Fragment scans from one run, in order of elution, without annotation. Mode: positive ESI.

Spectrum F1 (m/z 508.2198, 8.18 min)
MZ = [122.008, 195.032, 365.349, 407.455, 421.371, 444.690, 445.399, 450.259, 453.258, 463.191, 464.205, 465.164, 478.501, 489.455, 490.422, 491.317]
ab = [14, 4, 5, 2, 20, 5, 6, 4, 3, 100, 4, 5, 2, 3, 25, 6]

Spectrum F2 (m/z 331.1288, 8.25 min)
MZ = [83.109, 130.140, 174.986, 176.984, 185.111, 186.018, 187.198, 199.194, 203.188, 215.164, 227.103, 231.075, 253.042, 254.964, 256.160, 268.318, 269.261, 271.246, 275.087, 276.000, 286.271, 287.082, 289.774, 295.124, 296.144, 299.264, 313.211, 314.118]
ab = [3, 3, 18, 5, 100, 4, 9, 22, 5, 2, 5, 12, 51, 20, 9, 6, 6, 17, 45, 3, 7, 2, 3, 6, 3, 3, 30, 6]

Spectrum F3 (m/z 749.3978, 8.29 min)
MZ = [98.096, 110.096, 116.070, 139.122, 143.154, 185.128, 187.143, 199.143, 230.185, 285.227, 506.204, 520.220, 603.293, 605.309, 749.397]
ab = [2, 2, 12, 3, 2, 100, 8, 7, 18, 10, 8, 10, 2, 4, 8]

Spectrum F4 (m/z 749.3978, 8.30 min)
MZ = [185.012, 187.142, 199.079, 230.081, 244.104, 256.219, 285.189, 506.291, 520.229, 532.250, 563.283, 565.257, 566.174, 603.300, 604.054, 605.300, 617.295, 674.462, 680.408, 706.433, 720.528, 731.529]
ab = [56, 5, 8, 21, 6, 7, 16, 13, 22, 2, 31, 100, 2, 87, 3, 22, 97, 38, 3, 14, 2, 5]

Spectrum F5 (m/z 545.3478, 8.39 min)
MZ = [214.993, 283.029, 284.289, 313.169, 363.340, 369.194, 373.263, 398.747, 404.289, 406.420, 414.281, 441.659, 445.509, 447.455, 452.365, 454.500, 463.360, 469.341, 482.400, 485.715, 488.788, 499.698, 500.516, 501.263, 503.187, 510.380, 527.275, 528.686]
ab = [11, 11, 11, 11, 13, 18, 12, 10, 27, 16, 17, 11, 11, 25, 19, 15, 19, 25, 44, 26, 12, 20, 25, 11, 12, 14, 100, 43]

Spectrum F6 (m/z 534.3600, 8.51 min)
MZ = [105.068, 184.073, 288.908, 298.809, 300.909, 304.903, 306.918, 317.911, 322.914, 347.921, 365.934, 375.172, 376.173, 377.177, 415.855, 431.232, 431.852, 432.236, 433.239, 433.867, 447.841, 474.869, 475.866, 488.297, 489.301, 492.879, 493.880, 534.358]
ab = [2, 4, 12, 2, 8, 10, 4, 7, 18, 33, 5, 8, 43, 56, 18, 5, 4, 43, 100, 10, 3, 94, 11, 7, 67, 45, 6, 25]

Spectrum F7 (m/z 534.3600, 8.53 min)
MZ = [432.272, 433.280, 488.394, 489.314]
ab = [9, 17, 21, 100]

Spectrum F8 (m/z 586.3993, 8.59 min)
MZ = [297.322, 317.139, 355.367, 358.301, 375.242, 386.126, 387.683, 398.411, 431.210, 465.145, 467.457, 471.784, 487.259, 488.296, 505.459, 512.566, 523.301, 524.244, 526.323, 527.284, 528.328, 541.355, 545.343, 551.523, 554.302, 556.329, 568.349, 569.348]
ab = [5, 3, 4, 4, 6, 4, 6, 4, 20, 7, 4, 4, 100, 6, 6, 3, 18, 3, 15, 7, 7, 16, 22, 5, 4, 5, 23, 27]

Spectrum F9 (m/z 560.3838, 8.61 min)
MZ = [181.045, 200.989, 258.186, 293.230, 341.353, 342.258, 355.157, 403.241, 407.335, 419.259, 423.393, 435.378, 439.197, 443.358, 463.346, 479.261, 485.942, 487.372, 497.274, 500.270, 502.661, 515.539, 516.770, 518.021, 524.309, 525.240, 542.374, 543.344]
ab = [7, 6, 5, 8, 4, 6, 10, 5, 4, 10, 5, 4, 11, 12, 6, 7, 11, 54, 17, 8, 8, 27, 12, 6, 5, 6, 100, 56]

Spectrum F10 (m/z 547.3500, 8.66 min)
MZ = [177.097, 329.125, 336.241, 341.057, 353.255, 362.224, 371.333, 407.207, 431.379, 442.258, 447.344, 448.315, 449.371, 466.327, 484.818, 487.363, 488.375, 489.354, 501.381, 502.274, 503.180, 511.575, 512.344, 515.302, 529.300, 530.438]
ab = [2, 2, 3, 5, 2, 17, 2, 2, 2, 3, 4, 8, 2, 3, 3, 28, 13, 6, 7, 37, 4, 5, 4, 17, 34, 100]

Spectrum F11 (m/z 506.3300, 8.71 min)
MZ = [106.846, 123.080, 130.902, 155.142, 263.044, 369.183, 375.160, 376.174, 377.177, 395.262, 416.355, 432.236, 433.239, 450.135, 489.302]
ab = [2, 3, 3, 3, 6, 6, 6, 41, 67, 3, 3, 31, 100, 5, 54]

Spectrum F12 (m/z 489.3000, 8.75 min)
MZ = [319.110, 320.110, 321.114, 375.169, 376.174, 377.177, 432.234, 433.239]
ab = [3, 11, 11, 10, 63, 100, 7, 29]

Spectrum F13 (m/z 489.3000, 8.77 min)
MZ = [376.139, 377.150, 431.279, 432.256, 433.219, 433.854]
ab = [7, 11, 3, 31, 100, 5]

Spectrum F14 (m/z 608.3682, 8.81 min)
MZ = [195.153, 219.099, 268.204, 342.183, 423.380, 454.359, 468.296, 480.300, 490.741, 503.346, 509.249, 510.435, 511.282, 521.184, 522.917, 527.180, 534.449, 548.306, 549.326, 550.286, 552.439, 563.248, 565.205, 572.283, 590.422, 591.380, 592.186, 599.674]
ab = [11, 11, 26, 17, 47, 11, 12, 11, 12, 30, 23, 52, 17, 19, 13, 15, 10, 46, 35, 23, 18, 53, 19, 28, 100, 76, 16, 33]

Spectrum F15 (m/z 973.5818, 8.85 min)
MZ = [263.058, 319.146, 375.101, 431.178, 487.226, 488.185]
ab = [4, 10, 54, 50, 100, 3]

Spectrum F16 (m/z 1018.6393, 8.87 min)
MZ = [351.225, 379.147, 448.428, 505.463, 518.284, 529.454, 531.284, 532.308, 629.167, 635.221, 654.369, 862.548, 883.154, 897.480, 910.354, 913.673, 920.620, 931.754, 956.425, 960.821, 972.814, 974.630, 980.187, 982.780, 1000.633, 1001.746, 1002.813, 1018.646]
ab = [8, 7, 5, 9, 4, 4, 74, 100, 10, 3, 7, 8, 7, 4, 8, 4, 5, 4, 4, 5, 8, 8, 14, 12, 14, 10, 4, 34]

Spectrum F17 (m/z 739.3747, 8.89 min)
MZ = [253.242, 331.241, 379.321, 403.327, 415.331, 438.441, 455.395, 531.412, 545.499, 551.477, 553.425, 554.474, 585.421, 607.646, 618.544, 641.615, 646.260, 654.523, 655.454, 679.328, 680.825, 683.414, 693.948, 694.558, 695.397, 705.709, 721.401, 722.520]
ab = [31, 15, 12, 16, 21, 16, 18, 34, 33, 18, 29, 58, 26, 14, 45, 66, 15, 30, 12, 35, 14, 16, 18, 31, 21, 13, 100, 39]

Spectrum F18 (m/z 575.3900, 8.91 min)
MZ = [313.267, 341.088, 358.998, 370.147, 375.367, 383.146, 431.182, 432.350, 477.479, 487.324, 488.376, 490.299, 490.986, 512.268, 515.293, 516.547, 517.309, 519.213, 520.159, 521.434, 530.383, 531.358, 533.259, 533.900, 540.220, 543.250, 557.140, 567.504]
ab = [4, 3, 4, 3, 3, 4, 5, 6, 4, 37, 100, 6, 4, 8, 5, 5, 7, 9, 8, 3, 33, 8, 10, 5, 5, 7, 18, 6]

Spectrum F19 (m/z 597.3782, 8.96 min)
MZ = [294.193, 342.925, 346.092, 347.160, 356.143, 426.355, 436.430, 454.441, 457.169, 477.088, 492.077, 498.208, 499.490, 509.237, 510.296, 523.446, 525.284, 534.482, 537.115, 541.217, 542.133, 552.246, 553.307, 561.417, 567.422, 571.316, 579.397, 580.447]
ab = [13, 12, 16, 11, 13, 11, 9, 15, 18, 17, 10, 14, 45, 18, 14, 17, 10, 42, 22, 85, 13, 49, 13, 33, 26, 19, 100, 26]

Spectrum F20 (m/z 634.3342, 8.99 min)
MZ = [141.031, 465.201, 494.242, 506.267, 520.266, 532.265, 551.305, 563.318, 565.321, 566.336, 589.290, 603.309, 617.393]
ab = [5, 4, 4, 28, 53, 9, 24, 4, 100, 2, 3, 4, 35]

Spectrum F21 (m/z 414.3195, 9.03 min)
MZ = [85.076, 95.075, 109.129, 111.144, 123.127, 137.101, 144.981, 193.161, 211.136, 217.153, 235.274, 270.302, 313.196, 314.271, 337.278, 351.304, 355.271, 369.195, 369.948, 396.308, 397.392]
ab = [3, 2, 4, 4, 4, 4, 11, 9, 26, 8, 7, 2, 5, 2, 4, 6, 23, 100, 6, 4, 7]

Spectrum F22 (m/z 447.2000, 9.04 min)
MZ = [136.998, 149.022, 155.010, 165.030, 241.061, 273.219, 297.124, 311.255, 335.075, 335.103, 353.186, 361.025, 391.140, 391.180, 447.204]
ab = [1, 1, 1, 4, 1, 2, 3, 1, 1, 1, 29, 1, 16, 1, 100]

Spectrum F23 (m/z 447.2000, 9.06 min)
MZ = [85.063, 99.130, 141.113, 149.005, 289.100, 297.141, 307.241, 311.297, 353.229, 354.262, 391.150, 392.250, 401.428, 429.439, 431.121]
ab = [5, 2, 18, 3, 26, 3, 8, 6, 27, 2, 100, 5, 2, 9, 26]

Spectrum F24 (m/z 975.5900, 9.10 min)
MZ = [265.233, 319.166, 320.171, 375.176, 376.096, 377.182, 431.270, 432.200, 433.218, 487.254, 488.297, 489.319, 490.186, 625.426, 715.742, 785.601, 786.641, 805.693, 813.446, 817.398, 854.287, 883.469, 887.281, 916.280, 919.051, 945.257, 949.285, 957.461]
ab = [6, 19, 12, 50, 35, 9, 28, 49, 11, 52, 100, 29, 4, 5, 4, 2, 4, 3, 4, 3, 6, 3, 6, 3, 4, 4, 3, 9]

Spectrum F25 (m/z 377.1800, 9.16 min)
MZ = [263.046, 264.049, 265.051, 319.107, 320.111, 321.114, 377.177]
ab = [10, 29, 34, 4, 39, 100, 66]

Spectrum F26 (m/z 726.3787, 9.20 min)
MZ = [404.332, 531.368, 532.257, 539.728, 541.407, 545.540, 555.395, 579.455, 585.596, 605.314, 627.460, 628.601, 634.227, 639.496, 645.630, 651.377, 655.330, 664.325, 666.187, 667.625, 668.436, 685.276, 688.425, 690.391, 694.390, 708.522, 709.683, 724.596]
ab = [18, 18, 19, 32, 57, 20, 19, 25, 20, 65, 23, 45, 30, 81, 35, 29, 57, 28, 52, 62, 23, 19, 68, 73, 22, 100, 54, 38]

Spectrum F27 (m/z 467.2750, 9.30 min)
MZ = [109.086, 113.066, 124.131, 155.164, 157.193, 184.190, 195.088, 229.038, 253.250, 269.183, 279.186, 313.310, 341.392, 355.021, 395.419, 396.287, 404.391, 406.989, 407.899, 409.068, 411.235, 414.395, 421.796, 422.437, 448.468, 449.303, 450.138, 459.207]
ab = [4, 3, 3, 3, 4, 5, 3, 4, 4, 4, 3, 14, 5, 3, 8, 9, 9, 12, 6, 6, 6, 12, 7, 13, 9, 100, 30, 4]

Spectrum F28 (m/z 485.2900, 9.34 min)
MZ = [149.049, 219.104, 225.132, 271.284, 319.268, 335.368, 353.090, 359.316, 365.323, 367.204, 379.427, 395.334, 396.322, 397.210, 401.097, 422.362, 425.377, 426.243, 427.296, 429.210, 439.398, 440.494, 443.524, 448.914, 457.388, 458.424, 467.261, 468.296]
ab = [3, 3, 3, 6, 3, 3, 3, 26, 4, 4, 3, 30, 66, 3, 3, 17, 6, 3, 6, 29, 7, 12, 8, 3, 3, 3, 42, 100]

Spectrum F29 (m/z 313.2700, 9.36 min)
MZ = [129.097, 137.170, 139.140, 148.956, 155.068, 183.096, 201.124, 205.048, 219.190, 225.216, 233.885, 235.240, 239.222, 247.223, 252.118, 253.138, 255.200, 257.256, 267.150, 268.198, 269.237, 271.202, 277.311, 281.218, 285.207, 295.133, 296.168, 313.271]
ab = [11, 5, 3, 24, 5, 14, 11, 100, 6, 8, 3, 6, 36, 3, 3, 46, 4, 24, 8, 4, 3, 39, 8, 16, 3, 59, 13, 15]

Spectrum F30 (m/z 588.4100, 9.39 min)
MZ = [279.200, 343.077, 377.246, 465.243, 467.125, 473.130, 487.455, 488.551, 489.353, 501.257, 507.357, 512.565, 522.035, 525.305, 527.414, 528.158, 530.230, 531.227, 533.186, 543.383, 545.331, 547.281, 552.863, 553.638, 560.680, 570.185, 571.191, 588.404]
ab = [16, 11, 12, 15, 12, 22, 29, 20, 35, 13, 14, 12, 12, 53, 21, 39, 18, 44, 11, 83, 21, 20, 14, 34, 22, 100, 47, 49]

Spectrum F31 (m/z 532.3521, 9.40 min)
MZ = [319.108, 375.170, 431.233, 487.295, 532.352]
ab = [5, 100, 81, 28, 5]

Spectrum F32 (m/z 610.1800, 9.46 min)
MZ = [149.044, 167.055, 221.084, 239.094, 266.998, 281.050, 285.009, 299.061, 355.069, 400.983, 415.035, 418.995, 425.325, 489.055]
ab = [9, 2, 21, 10, 2, 12, 15, 15, 100, 7, 10, 4, 9, 2]

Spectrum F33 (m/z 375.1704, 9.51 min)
MZ = [263.046, 319.109, 375.171]
ab = [51, 100, 52]

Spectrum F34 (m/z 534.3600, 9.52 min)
MZ = [102.061, 195.002, 239.945, 259.251, 288.908, 300.908, 304.904, 306.919, 317.913, 318.912, 319.101, 322.912, 326.149, 347.921, 375.168, 376.174, 377.177, 415.855, 417.494, 431.227, 432.236, 433.239, 452.455, 474.868, 489.301, 492.877, 534.360]
ab = [3, 4, 2, 2, 11, 4, 6, 3, 4, 3, 4, 6, 3, 6, 17, 73, 97, 5, 3, 6, 42, 100, 3, 38, 48, 14, 8]

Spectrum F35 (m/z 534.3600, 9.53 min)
MZ = [431.281, 432.252, 433.243, 487.445, 488.369, 489.297, 489.917]
ab = [3, 15, 18, 4, 48, 100, 5]

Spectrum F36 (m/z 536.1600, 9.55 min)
MZ = [147.065, 149.044, 167.055, 184.072, 221.083, 223.062, 239.094, 281.050, 297.082, 299.061, 326.963, 341.017, 344.975, 359.027, 377.177, 378.179, 415.035, 417.855, 433.239, 434.242, 435.244, 476.870, 490.305, 491.309, 503.105]
ab = [3, 49, 12, 3, 11, 10, 5, 77, 2, 100, 4, 11, 14, 15, 6, 6, 59, 4, 4, 10, 4, 8, 7, 4, 6]

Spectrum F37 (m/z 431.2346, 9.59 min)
MZ = [98.984, 208.952, 263.046, 319.108, 375.171]
ab = [21, 4, 10, 57, 100]

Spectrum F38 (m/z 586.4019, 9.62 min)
MZ = [339.358, 353.738, 361.319, 377.334, 431.198, 444.085, 457.113, 469.456, 479.517, 487.319, 488.366, 491.197, 499.210, 505.402, 509.329, 511.154, 512.426, 523.258, 526.223, 527.299, 528.319, 530.296, 541.182, 545.252, 554.658, 558.513, 568.188, 569.420]
ab = [5, 4, 4, 3, 17, 2, 2, 3, 4, 100, 4, 2, 3, 3, 3, 3, 2, 14, 21, 4, 5, 3, 9, 8, 5, 5, 17, 26]

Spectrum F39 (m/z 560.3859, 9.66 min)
MZ = [285.178, 309.126, 332.139, 342.026, 343.180, 361.444, 375.286, 430.485, 431.422, 443.306, 460.151, 461.248, 462.392, 467.023, 479.475, 484.268, 487.458, 497.376, 500.145, 502.715, 504.244, 514.342, 515.404, 522.522, 524.094, 542.342, 543.352, 551.324]
ab = [9, 12, 8, 7, 8, 8, 9, 10, 10, 26, 6, 100, 17, 8, 14, 12, 39, 23, 21, 7, 12, 12, 46, 8, 17, 53, 56, 11]

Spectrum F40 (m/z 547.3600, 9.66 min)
MZ = [100.914, 106.050, 121.064, 133.085, 191.823, 203.141, 203.814, 247.206, 263.041, 264.122, 264.131, 300.821, 347.314, 375.161, 376.183, 405.315, 431.214, 458.149]
ab = [34, 59, 44, 100, 34, 87, 38, 42, 99, 32, 33, 38, 42, 52, 48, 72, 43, 39]

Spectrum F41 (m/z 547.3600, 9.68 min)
MZ = [177.006, 271.095, 288.103, 296.182, 329.116, 336.253, 361.271, 362.334, 435.386, 441.356, 448.365, 463.185, 466.368, 484.385, 485.490, 487.283, 488.372, 489.427, 491.214, 502.272, 503.294, 505.119, 511.305, 520.545, 529.320, 530.376, 531.168, 538.793]
ab = [2, 3, 3, 3, 3, 2, 4, 21, 2, 3, 3, 3, 4, 4, 3, 37, 7, 4, 2, 67, 4, 3, 2, 2, 50, 100, 3, 11]

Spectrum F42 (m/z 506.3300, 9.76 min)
MZ = [100.112, 183.147, 223.116, 306.823, 353.186, 358.271, 375.170, 376.173, 377.177, 392.820, 405.157, 414.194, 432.237, 433.239, 461.219, 489.301]
ab = [5, 2, 2, 2, 8, 2, 6, 30, 44, 2, 2, 2, 16, 61, 100, 31]

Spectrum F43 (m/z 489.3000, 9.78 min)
MZ = [225.878, 320.112, 321.115, 375.168, 376.174, 377.177, 408.466, 432.235, 433.239]
ab = [2, 5, 5, 11, 62, 100, 2, 9, 36]

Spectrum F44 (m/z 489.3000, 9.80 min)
MZ = [376.191, 377.183, 431.285, 432.274, 433.238]
ab = [7, 11, 3, 30, 100]

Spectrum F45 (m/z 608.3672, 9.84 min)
MZ = [184.019, 244.258, 267.216, 309.239, 351.233, 361.333, 401.316, 418.136, 423.324, 433.516, 434.341, 465.455, 475.349, 503.146, 509.325, 510.393, 521.097, 545.298, 548.632, 549.362, 550.525, 553.226, 559.862, 563.350, 564.395, 582.352, 590.231, 591.322]
ab = [27, 10, 22, 17, 15, 13, 13, 10, 45, 12, 18, 11, 14, 23, 17, 37, 11, 29, 15, 12, 16, 17, 12, 57, 22, 14, 98, 100]

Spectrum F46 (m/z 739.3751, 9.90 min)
MZ = [218.023, 245.281, 424.728, 507.428, 519.464, 545.438, 552.499, 554.433, 589.112, 593.692, 607.203, 609.515, 623.694, 641.685, 647.223, 648.268, 651.719, 652.372, 655.518, 659.145, 665.353, 681.823, 683.370, 701.112, 704.145, 709.270, 721.529, 722.689]
ab = [13, 13, 12, 15, 15, 45, 12, 63, 12, 11, 28, 11, 17, 57, 13, 14, 21, 26, 18, 13, 19, 46, 11, 14, 32, 14, 100, 41]

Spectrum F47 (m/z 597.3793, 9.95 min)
MZ = [309.138, 342.176, 355.052, 381.154, 412.288, 456.762, 465.276, 498.459, 500.356, 505.258, 520.285, 523.248, 533.181, 534.554, 537.259, 539.276, 541.497, 551.464, 552.321, 553.376, 561.329, 565.102, 566.379, 567.004, 578.219, 579.317, 580.191, 588.923]
ab = [17, 14, 17, 23, 31, 26, 28, 36, 14, 23, 20, 15, 20, 18, 20, 28, 50, 62, 85, 18, 20, 14, 14, 17, 16, 100, 60, 20]

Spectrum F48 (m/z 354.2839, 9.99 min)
MZ = [103.026, 175.039, 309.292, 336.284, 337.218]
ab = [100, 73, 4, 8, 31]

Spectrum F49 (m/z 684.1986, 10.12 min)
MZ = [149.044, 167.055, 191.173, 195.034, 207.032, 214.894, 221.083, 223.063, 225.042, 239.094, 281.050, 285.009, 299.060, 324.988, 341.016, 355.068, 359.027, 400.981, 418.992, 429.087, 454.815, 474.999, 667.170]
ab = [30, 8, 2, 3, 3, 2, 36, 6, 33, 17, 12, 18, 11, 2, 66, 50, 100, 8, 5, 37, 2, 7, 2]

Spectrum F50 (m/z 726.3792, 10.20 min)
MZ = [263.183, 364.244, 425.469, 436.354, 452.397, 477.438, 479.519, 509.065, 531.376, 532.431, 541.485, 594.347, 601.344, 605.434, 627.370, 628.609, 630.088, 644.724, 663.555, 664.272, 668.458, 681.120, 688.355, 690.535, 691.476, 708.461, 709.490, 724.366]
ab = [17, 14, 12, 12, 34, 25, 13, 14, 22, 23, 52, 23, 47, 16, 13, 45, 25, 17, 44, 29, 28, 33, 37, 31, 34, 100, 40, 19]

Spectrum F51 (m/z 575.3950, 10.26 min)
MZ = [292.282, 336.255, 401.305, 417.400, 433.265, 442.391, 447.251, 476.515, 477.367, 485.368, 487.288, 488.390, 490.327, 499.159, 501.364, 502.429, 512.470, 515.174, 517.343, 518.135, 530.390, 531.333, 533.321, 547.292, 547.924, 557.412, 558.389, 567.723]
ab = [7, 6, 6, 8, 7, 12, 9, 7, 12, 8, 26, 51, 19, 6, 7, 14, 9, 13, 17, 8, 100, 9, 13, 7, 10, 43, 8, 8]

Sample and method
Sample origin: Mus musculus
MS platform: LTQ Orbitrap Velos
Sample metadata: material: lung; method: lipidomics LC-MS/MS positive mode, LTQ Orbitrap Velos; time: 4 days
Title: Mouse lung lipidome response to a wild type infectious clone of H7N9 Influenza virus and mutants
